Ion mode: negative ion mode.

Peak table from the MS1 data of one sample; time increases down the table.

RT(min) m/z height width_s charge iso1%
1.23 132.869 1.1e1 4 - -
1.24 522.975 6.7e1 8 - -
1.24 520.938 3.9e1 4 - -
1.24 560.946 2.3e1 4 - -
1.25 376.034 2.4e1 5 - -
1.25 602.992 2.0e1 7 - -
1.26 346.056 8.2e1 10 1 16
1.26 682.019 4.9e1 5 - -
1.26 644.179 3.1e1 7 - -
1.26 188.055 1.6e1 5 - -
1.27 605.192 8.9e1 5 1 28
1.27 297.927 7.1e1 4 - -
1.28 459.977 2.7e1 2 - -
1.28 681.108 1.2e1 4 - -
1.29 440.016 2.8e1 4 - -
1.29 607.103 2.5e1 4 - -
1.29 942.002 1.6e1 3 - -
1.29 117.022 9.2e0 6 - -
1.30 277.060 2.7e1 6 - -
1.31 341.109 6.9e1 17 - -
1.31 112.988 8.1e0 3 - -
1.32 134.865 2.4e1 6 - -
1.32 116.928 1.9e1 10 - -
1.34 913.264 4.3e1 6 1 52
1.34 115.001 1.8e1 4 - -
1.34 342.112 9.6e0 2 - -
1.35 603.171 2.3e1 8 - -
1.35 535.035 1.3e1 4 - -
1.36 620.020 4.9e1 10 - -
1.37 236.060 1.6e1 5 - -
1.38 167.020 8.9e1 5 - -
1.38 116.931 2.0e1 5 - -
1.38 144.956 1.7e1 3 - -
1.38 579.002 1.3e1 6 - -
1.40 133.007 1.0e1 5 - -
1.40 347.033 8.2e0 3 - -
1.40 342.109 1.5e1 6 - -
1.41 183.016 1.5e1 5 - -
1.42 137.007 5.3e1 27 - -
1.42 578.007 5.0e1 3 - -
1.42 657.989 1.3e1 3 - -
1.44 289.067 2.7e1 4 - -
1.44 999.168 1.6e1 3 - -
1.45 1007.141 8.0e1 4 - -
1.45 662.094 7.8e1 8 - -
1.45 787.034 3.3e1 6 - -
1.45 144.049 1.8e1 4 - -
1.45 841.948 1.2e1 7 - -
1.45 704.030 5.9e1 3 - -
1.45 801.995 3.6e1 5 - -
1.45 457.957 3.2e1 4 - -
1.45 690.076 3.0e1 4 - -
1.45 325.989 3.0e1 4 - -
1.45 1028.084 2.0e1 3 1 70
1.45 129.018 1.2e1 4 - -
1.45 340.061 1.1e1 3 - -
1.45 293.043 1.1e1 4 - -
1.46 177.034 6.2e1 5 - -
1.46 913.259 6.1e1 10 1 45
1.46 1011.102 4.9e1 5 - -
1.46 255.084 4.8e1 3 - -
1.46 664.073 4.7e1 5 - -
1.46 958.195 4.7e1 5 - -
1.46 1329.188 4.2e1 4 - -
1.46 707.022 4.2e1 5 - -
1.46 354.066 3.6e1 5 - -
1.46 849.139 3.1e1 4 - -
1.46 145.059 2.4e1 7 - -
1.46 228.100 2.0e1 5 - -
1.46 426.020 1.9e1 8 - -
1.46 1025.113 1.7e1 6 - -
1.46 1095.083 8.1e0 5 - -
1.47 653.107 8.5e1 5 - -
1.47 273.092 8.1e1 5 - -
1.47 971.188 7.9e1 6 - -
1.47 1012.116 5.2e1 5 - -
1.47 1023.090 4.7e1 4 - -
1.47 706.026 3.7e1 5 - -
1.47 885.101 3.6e1 6 - -
1.47 354.994 3.3e1 5 - -
1.47 639.111 3.0e1 4 - -
1.47 376.020 2.8e1 7 - -
1.47 798.008 2.5e1 4 - -
1.47 167.045 2.3e1 6 - -
1.47 197.056 2.0e1 5 - -
1.47 1332.185 1.8e1 5 - -
1.47 153.068 1.7e1 6 - -
1.47 804.010 1.5e1 7 - -
1.47 723.001 1.3e1 4 - -
1.47 430.948 1.1e1 5 - -
1.48 635.132 4.7e1 5 - -
1.48 743.003 2.4e1 5 - -
1.48 358.000 2.3e1 3 - -
1.48 1315.210 2.1e1 5 - -
1.48 566.041 2.0e1 4 - -
1.48 1026.099 1.9e1 3 - -
1.48 1227.328 1.7e1 3 - -
1.48 672.092 1.3e1 4 - -
1.48 1328.162 8.7e0 3 - -
1.49 388.036 8.0e1 5 - -
1.49 362.000 4.9e1 6 - -
1.49 328.057 4.7e1 2 - -
1.49 315.000 3.4e1 8 - -
1.49 356.993 2.3e1 5 - -
1.49 127.050 1.9e1 4 - -
1.49 698.075 1.9e1 5 - -
1.49 368.002 1.6e1 6 - -
1.49 458.946 1.2e1 5 - -
1.49 693.108 1.2e1 5 - -
1.49 800.012 1.1e1 4 - -
1.49 114.998 8.1e0 3 - -
1.50 848.129 5.1e1 9 - -
1.50 354.060 5.0e1 5 - -
1.50 1276.256 3.1e1 3 - -
1.51 760.069 5.2e1 8 - -
1.51 737.233 3.9e1 7 - -
1.51 135.056 3.5e1 6 - -
1.51 230.951 3.0e1 3 - -
1.51 183.009 2.0e1 5 - -
1.51 662.104 7.4e1 4 - -
1.51 1023.103 6.4e1 5 1 48
1.51 663.096 2.2e1 6 - -
1.52 578.011 5.8e1 7 - -
1.52 361.990 3.2e1 3 - -
1.52 592.969 2.9e1 3 - -
1.54 111.008 8.3e1 2 - -
1.54 297.119 6.5e1 5 - -
1.54 907.041 4.1e1 4 - -
1.54 584.052 1.4e1 4 - -
1.56 152.896 1.5e1 4 - -
1.56 773.971 3.9e1 6 - -
1.57 1739.236 7.0e1 3 - -
1.57 1104.101 6.9e1 2 - -
1.57 1460.108 5.1e1 7 - -
1.57 1127.021 4.6e1 7 - -
1.57 1463.130 3.4e1 2 - -
1.58 914.927 7.9e1 3 - -
1.58 1101.076 5.9e1 4 - -
1.58 1529.013 4.1e1 4 - -
1.58 1194.999 3.8e1 6 - -
1.58 722.055 3.7e1 3 - -
1.58 894.010 3.4e1 4 - -
1.58 275.932 3.4e1 5 - -
1.59 801.019 8.9e1 4 - -
1.59 261.014 8.1e1 7 - -
1.59 679.998 7.5e1 3 - -
1.59 959.075 6.6e1 4 - -
1.59 276.992 5.4e1 6 - -
1.59 1569.019 5.3e1 4 - -
1.59 338.976 5.2e1 5 - -
1.59 1173.076 4.9e1 8 - -
1.59 1098.063 4.1e1 5 - -
1.59 1954.088 3.9e1 4 - -
1.59 734.084 3.3e1 10 - -
1.59 128.930 3.2e1 5 - -
1.59 601.041 2.6e1 7 - -
1.59 1376.021 2.5e1 4 - -
1.59 1615.046 2.1e1 5 - -
1.59 1682.038 1.9e1 4 - -
1.60 1488.058 8.4e1 6 1 105
1.60 1596.049 7.7e1 4 - -
1.60 552.047 6.3e1 6 - -
1.60 879.121 6.0e1 4 1 58
1.60 956.937 5.5e1 5 - -
1.60 814.038 5.1e1 7 - -
1.60 1518.094 4.9e1 5 - -
1.60 1598.038 4.8e1 3 - -
1.60 1555.056 4.5e1 3 1 132
1.60 272.974 4.4e1 7 - -
1.60 1874.104 4.2e1 5 - -
1.60 390.011 3.9e1 9 - -
1.60 597.894 3.9e1 6 - -
1.60 1556.566 3.7e1 5 - -
1.60 134.974 3.5e1 12 - -
1.60 1675.043 3.4e1 5 - -
1.60 1696.098 3.3e1 3 - -
1.60 1794.111 3.2e1 5 - -
1.60 1175.060 3.1e1 5 - -
1.60 1877.111 3.1e1 5 - -
1.60 197.967 2.8e1 4 - -
1.60 1475.588 2.2e1 4 - -
1.61 1435.116 8.1e1 6 - -
1.61 455.994 7.4e1 8 - -
1.61 1436.086 7.0e1 4 - -
1.61 1196.016 6.3e1 6 - -
1.61 1315.995 4.5e1 3 - -
1.61 1553.063 4.1e1 5 - -
1.61 1473.078 4.0e1 8 - -
1.61 916.927 3.7e1 3 - -
1.61 1212.987 2.9e1 2 - -
1.61 1835.094 2.7e1 4 - -
1.61 1476.055 2.7e1 6 - -
1.61 1336.544 2.1e1 4 - -
1.61 274.021 2.0e1 4 - -
1.62 835.976 8.4e1 8 - -
1.62 340.014 7.0e1 6 - -
1.62 1208.969 6.9e1 8 - -
1.62 851.932 6.6e1 11 - -
1.62 117.019 6.2e1 7 - -
1.62 1437.134 6.2e1 4 - -
1.62 359.384 5.1e1 5 - -
1.62 118.013 5.0e1 7 - -
1.62 1273.983 4.9e1 6 - -
1.62 163.062 4.3e1 7 - -
1.62 338.969 4.2e1 7 - -
1.62 1160.057 4.0e1 6 - -
1.62 691.019 4.0e1 3 - -
1.62 1376.536 4.0e1 4 - -
1.62 164.969 3.4e1 7 - -
1.62 1276.001 3.2e1 6 - -
1.62 1122.166 2.4e1 5 - -
1.62 852.937 6.1e1 6 - -
1.62 145.049 5.6e1 10 - -
1.62 1459.095 5.6e1 10 - -
1.62 1568.029 4.9e1 6 - -
1.62 101.022 3.6e1 5 - -
1.62 163.984 3.5e1 7 - -
1.62 870.935 3.3e1 5 - -
1.62 762.121 3.2e1 6 - -
1.63 1527.001 5.3e1 9 - -
1.63 477.939 3.1e1 6 - -
1.63 1634.998 2.9e1 5 1 92
1.63 1180.030 2.6e1 4 - -
1.63 1634.024 2.1e1 3 - -
1.64 1211.978 5.4e1 9 - -
1.64 1098.090 4.9e1 5 - -
1.65 1140.020 6.6e1 6 - -
1.65 914.919 5.7e1 4 - -
1.65 1102.051 5.1e1 8 - -
1.65 101.025 3.4e1 7 - -
1.65 1250.194 3.4e1 5 - -
1.66 836.962 8.9e1 5 - -
1.66 1142.006 6.3e1 6 - -
1.66 1139.000 5.8e1 8 - -
1.66 1527.028 5.3e1 5 1 62
1.66 820.975 2.7e1 5 - -
1.67 1488.032 7.5e1 5 - -
1.67 1137.010 6.5e1 10 - -
1.67 276.988 6.1e1 10 - -
1.67 743.010 5.6e1 4 - -
1.67 1526.020 3.1e1 7 - -
1.67 1128.019 8.3e1 12 - -
1.67 606.875 3.6e1 6 - -
1.67 853.948 2.1e1 4 - -
1.68 1137.034 6.1e1 6 - -
1.68 1127.006 5.1e1 6 - -
1.68 388.035 3.5e1 3 - -
1.68 745.043 1.8e1 4 - -
1.69 1141.030 2.4e1 4 - -
1.69 764.976 1.5e1 4 - -
1.70 767.976 7.5e1 13 - -
1.70 117.021 2.6e1 3 - -
1.71 869.943 5.1e1 10 - -
1.71 1139.006 5.0e1 4 - -
1.71 1098.071 3.6e1 2 - -
1.71 1166.937 2.1e1 4 - -
1.72 508.906 5.3e1 5 - -
1.72 346.814 3.3e1 6 - -
1.72 1531.006 1.6e1 4 - -
1.73 607.906 6.4e1 6 - -
1.73 388.047 4.6e1 3 - -
1.73 1273.281 3.3e1 5 - -
1.73 1021.132 2.9e1 7 1 55
1.73 521.081 1.6e1 4 - -
1.73 1152.008 6.1e1 9 1 43
1.73 774.977 3.7e1 5 - -
1.73 378.003 1.4e1 6 - -
1.74 266.890 4.1e1 5 - -
1.74 565.045 3.5e1 10 - -
1.74 891.162 3.4e1 5 - -
1.75 1272.301 7.6e1 6 - -
1.75 137.006 4.7e1 10 - -
1.75 345.911 3.8e1 7 - -
1.75 1154.038 3.2e1 2 - -
1.75 510.906 1.3e1 4 - -
1.76 456.942 7.8e1 7 - -
1.76 864.149 2.0e1 2 - -
1.76 509.905 1.5e1 6 - -
1.76 546.866 1.0e1 5 - -
1.77 913.273 4.6e1 4 1 69
1.77 304.060 3.1e1 3 - -
1.77 423.029 1.7e1 4 - -
1.78 152.895 2.5e1 5 - -
1.78 501.092 2.2e1 3 - -
1.78 399.994 2.0e1 4 - -
1.78 483.906 9.8e0 5 - -
1.79 566.052 8.9e0 3 - -
1.81 102.056 1.5e1 3 - -
1.82 554.115 6.2e1 3 - -
1.82 128.036 4.8e1 4 - -
1.82 621.033 1.0e1 5 - -
1.82 134.862 8.3e0 3 - -
1.83 1046.314 6.6e1 4 - -
1.83 137.009 4.6e1 22 - -
1.83 980.195 1.4e1 3 - -
1.83 689.145 1.3e1 4 - -
1.83 664.019 1.1e1 4 - -
1.84 413.945 8.8e0 4 - -
1.84 1305.333 8.1e0 4 - -
1.84 259.013 3.0e1 6 - -
1.85 116.927 2.1e1 9 - -
1.85 120.993 1.5e1 3 - -
1.86 1177.351 8.7e1 5 - -
1.87 1122.245 8.1e1 2 - -
1.87 149.045 1.0e1 3 - -
1.88 183.015 1.7e1 5 - -
1.89 663.070 4.5e1 4 - -
1.89 747.052 3.3e1 3 - -
1.89 687.051 2.8e1 4 1 42
1.89 1023.104 2.2e1 4 - -
1.89 1281.222 2.1e1 3 - -
1.89 707.060 2.0e1 5 - -
1.89 619.046 1.9e1 4 - -
1.89 1261.272 7.3e1 3 - -
1.89 1279.212 6.5e1 3 - -
1.89 669.060 5.6e1 2 - -
1.89 344.040 4.4e1 3 - -
1.89 341.099 2.6e1 4 - -
1.89 612.736 1.7e1 4 - -
1.89 354.051 1.4e1 4 - -
1.89 288.077 1.3e1 4 - -
1.90 593.130 8.8e1 4 - -
1.90 762.024 6.9e1 5 - -
1.90 702.004 3.1e1 4 - -
1.90 1330.129 2.8e1 4 - -
1.90 1024.069 1.7e1 4 - -
1.90 737.016 1.4e1 4 - -
1.90 210.090 1.2e1 5 - -
1.91 1060.316 8.3e1 4 - -
1.92 1392.282 1.6e1 5 - -
1.92 540.043 1.2e1 6 - -
1.93 1112.240 1.4e1 4 - -
1.94 116.925 1.5e1 4 - -
1.94 131.034 8.1e0 4 - -
1.95 655.163 2.1e1 3 - -
1.95 424.022 1.0e1 3 - -
1.97 178.044 1.7e1 4 - -
1.98 698.098 4.1e1 3 - -
1.98 685.187 3.4e1 3 - -
1.98 744.109 8.8e0 5 - -
1.99 341.105 2.6e1 4 - -
1.99 779.232 1.8e1 3 - -
1.99 668.109 1.3e1 5 - -
2.00 1059.318 8.3e1 4 - -
2.01 625.152 5.6e1 3 - -
2.01 620.012 3.0e1 4 - -
2.01 183.013 1.5e1 7 - -
2.01 102.950 1.1e1 5 - -
2.02 700.111 4.4e1 3 - -
2.02 701.116 4.2e1 3 - -
2.02 1007.263 3.7e1 7 - -
2.02 295.105 3.4e1 2 - -
2.02 745.165 2.8e1 2 - -
2.02 179.052 1.9e1 5 - -
2.02 102.945 1.5e1 4 - -
2.02 799.098 1.0e1 5 - -
2.03 664.087 7.8e1 6 - -
2.03 620.024 3.0e1 11 - -
2.04 132.865 1.7e1 5 - -
2.04 669.199 8.1e0 3 - -
2.05 422.027 4.3e1 4 - -
2.05 162.061 4.0e1 3 - -
2.06 682.130 7.8e1 2 - -
2.06 779.242 7.8e1 4 1 44
2.06 130.086 5.9e1 4 - -
2.06 739.075 1.7e1 5 - -
2.07 565.050 2.9e1 9 - -
2.07 424.026 1.4e1 5 - -
2.08 1192.367 4.7e1 3 1 45
2.08 306.076 4.6e1 6 - -
2.08 137.007 4.5e1 5 - -
2.08 200.000 2.1e1 3 - -
2.10 778.231 3.7e1 3 - -
2.11 359.026 7.9e1 4 - -
2.11 698.096 4.3e1 3 - -
2.11 102.950 1.2e1 7 - -
2.11 1325.446 4.2e1 4 - -
2.11 494.085 3.9e1 4 - -
2.11 183.018 1.5e1 6 - -
2.12 687.648 1.0e1 4 - -
2.13 661.192 4.9e1 2 - -
2.13 522.070 2.4e1 5 - -
2.14 613.138 4.8e1 3 - -
2.14 373.105 1.5e1 3 - -
2.15 565.036 2.0e1 4 - -
2.15 116.928 1.9e1 13 - -
2.15 103.918 1.3e1 4 - -
2.16 778.214 4.3e1 4 - -
2.16 259.000 1.0e1 4 - -
2.17 830.055 9.8e0 2 - -
2.18 779.234 6.6e1 3 - -
2.18 565.045 2.6e1 3 - -
2.21 612.139 5.2e1 2 - -
2.21 569.121 2.1e1 3 - -
2.21 113.023 1.0e1 4 - -
2.22 521.172 8.2e1 2 - -
2.22 161.043 3.1e1 5 - -
2.22 614.150 1.3e1 2 - -
2.22 101.022 2.3e1 3 - -
2.22 361.014 8.1e0 4 - -
